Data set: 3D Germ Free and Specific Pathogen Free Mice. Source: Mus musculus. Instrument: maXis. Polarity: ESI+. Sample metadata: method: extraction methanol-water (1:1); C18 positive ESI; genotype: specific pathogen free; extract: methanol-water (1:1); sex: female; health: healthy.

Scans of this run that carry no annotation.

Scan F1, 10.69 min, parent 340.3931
66.9207;4 149.0119;5 155.1846;6 172.7962;4 195.0427;3 214.1591;3 237.1381;4 237.2483;3 240.8133;5 243.2165;3 296.2010;3 296.2978;8 297.1735;3 297.3277;3 329.2363;4 338.0228;3 338.3335;3 340.3945;100

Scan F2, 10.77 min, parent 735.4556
87.0456;20 90.9770;16 117.0917;23 217.0808;15 226.9582;14 229.1346;18 273.2034;14 278.0513;14 284.8175;22 322.9723;16 335.8589;15 352.9862;15 385.7767;18 389.2633;15 530.8361;15 571.5194;15 663.1126;14 735.4590;100

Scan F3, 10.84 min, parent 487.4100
90.9732;21 107.9680;17 121.1013;19 125.0575;18 158.9737;16 183.0457;18 207.1340;18 241.1464;23 261.0981;17 276.1915;28 283.2729;20 285.0791;18 441.2618;17 447.3625;16 471.4113;16 485.3611;47 485.4051;19 487.4112;100

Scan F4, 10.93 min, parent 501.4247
90.9770;22 125.0242;26 162.0512;18 165.1608;18 177.0815;21 184.8925;18 195.1009;24 218.9180;19 271.2649;18 330.9841;18 399.2303;25 419.3472;21 457.2704;31 458.2681;18 498.4087;18 499.3504;33 499.4164;21 501.4204;100

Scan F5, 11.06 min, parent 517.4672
83.0575;13 131.0952;13 181.9448;16 188.9174;14 246.0859;13 268.1052;16 313.2757;12 319.3139;11 335.9537;13 347.2657;12 378.1546;12 430.3773;12 457.3276;12 462.1396;12 501.2883;12 515.3541;72 515.4423;45 517.4694;100

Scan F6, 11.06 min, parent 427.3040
90.9809;11 117.0947;13 123.1179;14 178.1705;14 204.1099;13 221.1681;16 230.1347;15 242.8535;12 263.1806;12 354.2198;11 365.1905;12 367.3323;11 371.1642;18 391.3763;11 409.4055;15 410.3916;14 425.3699;12 427.3008;100

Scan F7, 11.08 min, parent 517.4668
90.9733;17 140.9702;18 176.0752;21 197.0383;19 240.2398;23 252.8770;19 273.0260;18 280.3033;18 411.2658;19 413.2394;20 417.3390;22 443.2645;19 457.3785;17 469.3081;17 515.3232;40 515.3574;79 515.4376;33 517.4661;100

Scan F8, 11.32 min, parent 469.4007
107.9681;46 108.0652;41 134.0178;50 181.9476;53 231.0253;63 242.2840;54 249.0009;53 273.2201;50 343.2141;56 384.3260;41 399.2096;41 401.2776;40 422.4390;49 426.4113;50 453.4126;45 458.4465;57 467.5312;58 469.4007;100

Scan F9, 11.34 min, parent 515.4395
82.9453;33 128.9533;41 158.9614;31 213.0087;58 256.2516;26 270.2512;29 275.2708;32 284.9116;33 287.1136;34 298.9066;28 325.8403;27 336.8029;26 365.3463;31 427.8039;31 431.4008;26 483.3904;28 513.4143;64 515.4396;100

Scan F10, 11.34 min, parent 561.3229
80.9497;14 105.0733;12 107.9721;13 151.0352;14 216.9228;11 218.9124;17 225.1144;11 283.7987;11 310.3028;14 457.2937;11 498.5728;11 515.3175;21 516.3340;12 559.3834;100 559.4721;31 559.5173;78 559.5867;17 561.3260;91

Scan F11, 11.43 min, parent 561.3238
80.9479;11 110.0372;10 158.9652;11 176.0645;10 184.8899;12 226.9492;10 265.0543;14 268.2060;12 305.0863;11 328.8503;11 413.2831;13 457.2737;18 503.4579;13 525.4273;11 559.3799;35 559.4691;21 559.5166;59 561.3295;100

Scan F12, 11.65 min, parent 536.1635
147.0640;45 149.0456;37 167.0550;39 221.0838;23 240.1021;18 262.8066;17 281.0533;29 282.2760;45 283.0534;35 299.0628;100 300.0619;45 301.0649;31 344.9818;45 354.8051;16 359.0252;26 415.0364;23 446.4635;17 471.7960;25

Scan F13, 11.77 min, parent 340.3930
90.9732;7 126.9744;6 134.0960;7 135.0068;5 141.1685;9 156.9875;10 168.0370;9 184.8960;7 213.0115;7 215.0647;7 218.9299;5 253.1457;6 291.0576;5 295.1823;5 295.9273;6 296.2986;12 298.9339;4 340.3945;100

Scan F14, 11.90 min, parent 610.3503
132.9888;20 135.0014;33 139.0462;21 144.0933;27 154.0696;36 155.0722;37 172.0771;100 254.2191;21 336.2737;77 347.0870;46 347.1397;20 381.2921;21 417.1563;26 435.3381;71 436.3333;30 588.3918;22 607.3140;24 608.3149;42

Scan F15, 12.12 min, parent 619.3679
119.1037;12 135.0045;13 179.1429;16 190.9666;13 226.9480;17 265.1482;13 313.2370;13 330.0036;13 400.0041;14 407.3367;16 409.2607;14 429.3016;13 453.1075;13 493.0574;13 495.3209;12 553.4681;13 617.3986;17 619.3726;100

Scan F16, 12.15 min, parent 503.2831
105.0264;12 117.0130;14 123.0782;13 146.9492;13 158.9638;27 176.0753;13 184.8912;12 200.0605;16 275.0663;12 353.2291;15 359.2922;13 399.2372;13 400.2308;12 432.9958;20 457.2737;32 458.2821;16 489.4095;15 503.2834;100

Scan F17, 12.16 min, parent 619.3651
117.0881;20 198.9935;18 225.7530;20 226.8804;18 242.9805;18 258.0334;22 325.2214;19 334.9670;22 351.2180;20 389.3419;18 406.7632;18 438.2906;20 573.3665;21 583.8939;18 616.3768;19 616.5396;17 617.3872;20 619.3633;100

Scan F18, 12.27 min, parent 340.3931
82.0624;9 90.9771;12 91.0606;8 104.9919;11 184.1530;6 207.0600;7 214.1011;9 258.9541;7 283.1496;8 296.2956;9 297.2948;7 338.2424;10 338.2935;6 338.3505;10 340.3922;100

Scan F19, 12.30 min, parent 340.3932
132.0644;11 133.0852;10 134.0202;5 135.0070;12 239.2306;8 270.3070;8 275.1259;11 296.2932;32 297.2992;14 301.2104;7 337.9866;7 340.3933;100

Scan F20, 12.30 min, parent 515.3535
132.9889;11 176.0728;18 191.0273;9 198.2206;10 226.9539;13 246.2390;11 256.2632;13 280.8830;11 283.2600;11 313.1670;11 336.8015;10 401.0907;9 464.7333;10 470.3597;11 471.3992;13 488.7462;12 513.3850;34 515.3533;100

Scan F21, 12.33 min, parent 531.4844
151.8548;13 174.9614;14 177.0633;13 205.9944;12 225.1324;16 226.9622;28 235.2411;15 242.9218;12 329.1968;26 341.8383;12 392.9827;13 393.1601;12 477.4390;12 529.4016;18 529.4650;24 529.4968;13 529.6877;12 531.4850;100

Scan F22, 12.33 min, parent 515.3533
89.0084;12 90.9867;9 107.9702;12 184.8891;11 243.9391;9 252.8741;9 274.2989;9 283.2625;16 295.1792;9 307.1421;12 313.1774;9 368.9802;9 426.7892;9 432.2437;9 447.4641;8 469.3102;17 513.3971;12 515.3575;100

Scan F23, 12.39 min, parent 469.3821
107.8773;62 154.8753;69 174.1289;38 176.0596;46 200.0944;51 212.2262;41 216.9171;51 230.2465;42 250.9306;38 284.8211;39 300.8551;39 303.1835;44 304.9825;38 310.1209;39 355.2534;49 427.3725;50 467.5314;66 469.3814;100

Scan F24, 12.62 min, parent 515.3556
80.8709;12 90.9789;12 176.0620;13 241.0538;10 256.2657;12 257.2609;18 283.2601;14 295.2164;10 311.2172;10 329.2866;11 469.3261;11 473.3037;11 475.0005;12 477.0172;14 498.9186;11 512.5483;10 513.3929;16 515.3558;100

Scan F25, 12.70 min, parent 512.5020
135.0205;40 153.0596;45 158.9762;38 175.9564;36 185.8912;36 216.9255;37 224.1816;37 226.9568;42 256.2625;69 283.2595;63 315.2876;34 316.9771;40 343.1378;45 359.4125;41 381.8058;39 417.9236;38 510.3228;39 512.4992;100

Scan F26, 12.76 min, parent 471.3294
105.0692;11 107.9680;15 153.8699;10 163.0042;11 164.0540;14 165.0102;11 175.0585;12 198.9879;10 200.9528;11 212.2365;14 270.9672;12 281.0126;13 295.8898;11 364.3286;13 381.8047;11 403.3546;15 469.3761;12 471.3307;100

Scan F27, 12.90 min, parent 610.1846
149.0424;20 167.0559;14 221.0848;32 239.0945;47 267.0015;27 268.9768;15 281.0506;24 285.0094;42 299.0607;50 300.0641;19 344.9751;23 355.0695;100 356.0692;34 357.0700;25 358.0700;21 415.0363;16 418.9958;22 419.9935;16

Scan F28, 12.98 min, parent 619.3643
122.9459;14 133.0874;17 219.0018;17 220.1376;13 220.9771;13 232.9690;14 240.9552;13 264.1716;13 329.1042;18 403.1405;15 516.4489;12 531.1570;11 550.4421;11 569.3026;14 616.4114;11 617.1174;13 617.4320;20 619.3685;100

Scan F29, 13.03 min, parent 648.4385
157.1022;40 186.1192;34 215.1456;33 228.8159;33 229.1392;38 233.1754;43 273.1911;47 390.9401;30 391.2516;34 408.3084;30 408.7504;37 481.8140;33 549.4307;29 596.0081;34 645.4818;66 646.5559;29 646.9149;30 648.4428;100

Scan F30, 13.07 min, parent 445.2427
151.9407;13 183.0569;11 203.0609;10 204.9888;17 208.9552;8 226.9587;12 249.2616;10 281.7467;13 302.3537;7 335.1787;10 341.1884;5 357.1860;10 399.2324;36 400.2421;8 443.1852;8 443.3327;29 445.2458;100

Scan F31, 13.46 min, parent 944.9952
182.9542;56 220.0872;54 230.8890;100 303.9415;59 339.2195;57 378.1427;58 427.2979;64 465.1139;63 611.2250;62 700.3117;70 707.3203;66 717.7095;58 722.4623;56 772.5922;58 773.7308;66 787.5768;59 853.0022;56 944.9943;80

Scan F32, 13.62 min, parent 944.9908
104.0568;29 150.9372;26 203.1111;26 229.1312;34 265.1284;37 285.8849;26 357.8989;28 475.0996;27 501.2919;28 589.3383;27 627.8088;36 637.0017;27 741.6783;31 763.8368;34 769.0263;26 886.5391;37 941.6199;29 944.9861;100

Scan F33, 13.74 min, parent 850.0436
107.9389;18 179.9924;11 187.9620;13 191.9427;13 223.8184;17 314.9909;14 370.2442;14 435.2315;19 440.8689;12 462.1302;12 485.4106;13 624.7194;13 658.0281;12 718.1668;12 807.9325;12 807.9965;100 808.1202;14 809.0057;23

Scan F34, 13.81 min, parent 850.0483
346.0956;13 355.2189;12 472.8493;12 499.5178;12 510.1340;12 572.1082;12 573.2831;14 576.0327;11 578.0048;12 631.6999;12 658.6813;10 755.3562;14 756.6296;12 782.0021;11 786.8736;11 808.0038;100 809.0027;27 850.0433;13
